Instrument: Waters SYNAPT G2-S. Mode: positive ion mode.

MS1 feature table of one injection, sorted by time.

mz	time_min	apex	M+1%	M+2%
181.0093	4.58	1.6e3	-	-
137.3303	4.58	1.6e3	-	-
137.2309	4.58	1.5e3	-	-
551.6300	4.58	1.5e3	-	-
226.1554	4.58	1.2e3	-	-
465.3434	4.58	1.2e3	-	-
592.2617	4.66	5.2e3	32	-
381.2504	4.66	4.2e3	-	-
293.0737	4.66	3.8e3	-	-
122.0241	4.66	2.2e3	-	-
271.0922	4.66	2.1e3	-	-
175.0020	4.66	2.0e3	-	-
437.3121	4.66	1.1e3	-	-
841.6620	4.66	9.3e2	-	-
552.2703	4.72	7.4e3	34	-
385.2725	4.72	6.4e3	29	-
311.2359	4.72	2.3e3	-	-
630.2169	4.72	2.1e3	-	-
646.1889	4.72	1.7e3	-	-
213.1234	4.72	1.2e3	-	-
387.2856	4.72	6.1e2	-	-
564.2666	4.80	6.2e3	29	-
548.2951	4.80	5.1e3	23	-
584.2382	4.80	3.9e3	-	-
106.0505	4.80	3.7e3	-	-
240.2683	4.80	2.9e3	-	-
568.2628	4.80	2.0e3	-	-
465.2368	4.80	1.9e3	-	-
486.5014	4.80	1.7e3	-	-
139.0977	4.80	1.5e3	-	-
354.2992	4.80	1.3e3	-	-
212.2371	4.80	1.3e3	-	-
371.2261	4.80	1.3e3	-	-
484.2828	4.80	1.1e3	-	-
167.1545	4.80	9.0e2	-	-
149.0240	4.80	7.7e2	-	-
722.5064	4.86	3.2e3	32	-
241.2352	4.86	2.4e3	-	-
228.1015	4.86	1.8e3	-	-
752.2321	4.86	1.7e3	-	-
